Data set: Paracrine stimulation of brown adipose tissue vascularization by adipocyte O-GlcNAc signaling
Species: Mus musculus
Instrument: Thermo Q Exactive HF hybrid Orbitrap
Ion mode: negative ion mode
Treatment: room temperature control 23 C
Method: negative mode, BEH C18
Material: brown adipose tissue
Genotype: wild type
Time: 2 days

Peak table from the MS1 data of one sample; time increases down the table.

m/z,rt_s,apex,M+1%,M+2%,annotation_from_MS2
89.0244,2,4.0e5,-,-,
89.0244,5,4.5e5,-,-,
89.0244,7,4.4e5,-,-,
89.0244,11,4.3e5,-,-,
89.0244,12,4.5e5,-,-,
89.0244,15,4.5e5,-,-,
75.0087,20,3.1e5,-,-,
75.0087,23,3.2e5,-,-,
89.0244,26,4.4e5,-,-,
75.0087,27,3.8e5,-,-,
174.9561,29,4.9e5,-,-,
338.9888,35,2.4e6,7,2,C6H13O12P2-
275.0173,35,1.1e6,6,-,C6H12O10P-
275.0212,35,8.8e5,-,-,
368.9994,35,6.4e5,7,8,C7H15O13P2-
132.0303,35,1.7e6,-,-,C4H7NO4 [M-H]-
194.9275,35,5.2e5,-,-,
146.0461,36,1.2e7,11,1,C5H9NO4 [M-H]-
96.9603,36,8.6e6,-,-,
111.0089,36,2.7e6,5,-,
366.0267,36,1.8e6,6,5,
356.9902,36,1.6e6,-,-,
336.0161,36,5.3e5,7,-,
356.9996,36,7.6e6,6,2,C6H15O13P2-
519.0517,36,1.4e6,14,-,
75.0087,36,4.3e5,-,-,
199.0014,36,4.0e5,-,-,
387.0100,36,3.7e5,-,-,
98.9559,36,3.4e5,-,-,
96.9697,37,6.5e7,0,1,H2O4P-
259.0223,37,3.7e7,6,1,
133.0144,37,3.4e7,4,1,C4H5O5-
146.0461,37,2.7e7,5,1,C5H9NO4 [M-H]-
194.9466,37,1.9e7,-,-,
176.9362,37,1.9e7,-,-,
132.0304,37,1.5e7,4,1,C4H7NO4 [M-H]-
78.9591,37,1.2e7,-,-,
229.0119,37,4.5e6,5,2,
115.0038,37,3.7e6,3,-,C4H3O4-
289.0330,37,3.5e6,7,2,
128.0355,37,3.4e6,6,-,
611.1466,37,3.2e6,24,12,
102.0561,37,2.5e6,3,-,
158.9256,37,1.3e6,-,-,
333.0593,37,9.5e5,9,-,
292.9235,37,8.7e5,-,-,
241.0120,37,8.6e5,8,-,
244.0228,37,7.0e5,-,-,
326.9890,37,6.0e5,-,-,
258.0385,37,5.6e5,-,-,
85.0296,37,5.4e5,-,-,
565.0483,37,4.9e5,21,-,
289.1153,37,4.6e5,-,-,
168.9910,37,4.5e5,-,-,
191.0199,37,2.9e7,6,1,Citric acid; C6H8O7 [M-H]-
165.0407,37,1.3e7,4,-,
195.0511,37,8.1e6,6,1,
273.0381,37,5.8e6,6,1,C7H14O9P-
132.9465,37,5.7e6,-,-,
188.0567,37,5.0e6,8,-,
606.0746,37,2.2e6,19,4,
134.9435,37,2.0e6,-,-,
324.0938,37,1.9e6,11,-,
135.0301,37,1.6e6,-,-,
140.0120,37,1.4e6,-,-,
171.0067,37,1.4e6,-,-,
300.0490,37,9.9e5,9,20,
160.0618,37,9.6e5,-,-,
147.0301,37,9.2e5,-,-,
168.0433,37,9.0e5,-,-,
305.0688,37,8.2e5,-,-,
110.9854,37,8.1e5,-,-,
296.0082,37,7.6e5,-,-,
425.0805,37,6.8e5,13,-,
105.0194,37,6.2e5,-,-,
176.0566,37,5.7e5,-,-,
211.0014,37,4.5e5,-,-,
387.1175,37,4.3e5,-,-,
197.8080,37,4.0e5,-,-,
280.0356,37,3.8e5,-,-,
195.8109,37,3.3e5,-,-,
205.0355,37,3.1e5,-,-,
124.0075,38,1.8e8,0,4,C2H7NO3S [M-H]-
89.0245,38,1.0e7,7,1,
214.0487,38,1.0e7,5,1,C5H13NO6P-
145.0621,38,5.7e6,-,-,C5H9N2O3-
221.9843,38,4.5e6,-,-,
384.0372,38,2.7e6,9,4,
129.0195,38,1.6e6,6,-,
202.0722,38,1.3e6,7,-,
124.9915,38,1.1e6,-,-,
185.0127,38,8.7e5,-,-,
213.0171,38,8.3e5,-,-,
308.0986,38,7.7e5,10,-,
196.0286,38,7.6e5,-,-,
445.0530,38,5.7e5,13,-,
312.0256,38,5.1e5,-,-,
314.0188,38,3.1e5,-,-,
89.0245,38,2.1e7,3,1,
215.0328,38,1.0e7,5,32,
245.0431,38,9.9e6,5,1,C6H14O8P-
249.0219,38,9.2e6,4,6,
225.0617,38,9.1e6,7,1,
292.0721,38,4.5e6,7,28,
125.0108,38,3.6e6,-,-,
152.9960,38,2.5e6,-,-,
354.0724,38,2.1e6,7,-,
131.0463,38,2.0e6,4,-,
79.9574,38,1.0e6,-,-,
190.0722,38,8.7e5,-,-,
122.9760,38,8.1e5,-,-,
472.0133,38,7.9e5,-,-,
346.9991,38,7.0e5,-,-,
322.0445,38,6.9e5,-,-,
125.0045,38,5.8e5,-,-,
339.0632,38,5.6e5,-,-,
479.0868,38,4.5e5,-,-,
277.0328,38,4.3e5,-,-,
297.0760,38,4.3e5,-,-,
283.0605,38,3.7e5,-,-,
89.0244,39,2.2e7,3,-,
145.0620,39,1.6e7,5,-,C5H9N2O3-
381.1103,39,7.5e6,9,4,
242.0798,39,6.7e6,6,-,
104.0354,39,5.0e6,3,-,
286.0600,39,1.7e6,9,6,
125.0068,39,1.3e6,-,-,
410.1270,39,1.3e6,-,-,
126.9050,39,1.1e6,-,-,
127.0513,39,1.1e6,-,-,
152.0024,39,5.4e5,-,-,
506.1243,39,5.2e5,-,-,
383.0894,39,4.2e5,-,-,
89.0244,39,2.0e7,3,1,
302.1009,39,1.1e7,8,-,C9H21NO8P-
179.0562,39,4.6e6,6,2,
271.0037,39,3.4e6,-,-,
146.0823,39,3.0e6,6,-,
285.1123,39,2.4e6,9,-,
256.0494,39,1.2e6,-,-,
243.9659,39,1.0e6,-,-,
124.0103,39,9.9e5,12,95,
286.9775,39,9.4e5,-,-,
196.0745,39,8.6e5,-,-,
74.0247,39,8.2e5,-,-,
258.0745,39,6.8e5,-,-,
186.0455,39,5.7e5,-,-,
185.0221,39,4.8e5,-,-,
124.1004,39,4.3e5,-,-,
124.0110,39,3.5e5,-,-,
346.1271,39,3.3e5,-,-,
173.0091,40,4.8e6,6,-,
206.1033,40,3.8e6,8,-,
181.9661,40,1.8e6,-,-,
277.0732,40,1.5e6,-,-,
275.0535,40,8.3e5,-,-,
183.9631,40,5.5e5,-,-,
174.0884,40,4.8e5,-,-,
292.0582,40,4.2e5,-,-,
154.9283,40,3.1e5,-,-,
112.9857,40,1.0e7,-,-,C2F3O2-
118.0510,40,8.6e6,4,-,C4H9NO3 [M-H]-
154.0623,40,8.2e6,6,-,histidine; C6H9N3O2 [M-H]-
88.0404,40,7.0e6,3,-,
189.0576,40,4.7e6,-,-,
269.0875,40,3.1e6,-,-,
191.9948,40,3.1e6,3,4,
323.0284,40,1.9e6,8,-,
139.9846,40,1.7e6,-,-,
298.1140,40,1.6e6,-,-,
213.0492,40,1.2e6,-,-,
256.0590,40,8.6e5,-,-,
230.0644,40,5.8e5,-,-,
161.0457,40,5.1e5,-,-,
277.0584,40,5.0e5,-,-,
188.0208,40,5.0e5,-,-,
265.0472,40,4.8e5,-,-,
71.0138,40,4.7e5,-,-,
236.0208,40,4.7e5,-,-,
157.0367,40,4.4e5,-,-,
239.0770,40,4.1e5,-,-,
284.0982,40,3.9e5,-,-,
228.0642,40,3.6e5,-,-,
370.0883,40,3.4e5,-,-,
87.0088,40,3.3e5,-,-,
325.1250,40,3.2e5,-,-,
347.0398,41,1.9e7,10,1,Inosine-5'-monophosphate; C10H13N4O8P [M-H]-
167.0211,41,1.5e7,5,-,Uric acid; C5H4N4O3 [M-H]-
198.0496,41,4.5e6,5,3,
130.0622,41,3.5e6,-,-,
191.0733,41,2.6e6,-,-,
362.0505,41,2.4e6,9,-,
186.0384,41,1.1e6,-,-,
189.0405,41,8.8e5,-,-,
101.0244,41,7.3e5,-,-,
164.9571,41,6.6e5,-,-,
190.0769,41,6.1e5,-,-,
214.0235,41,5.7e5,-,-,
245.0300,41,4.5e5,-,-,
384.0324,41,3.5e5,-,-,
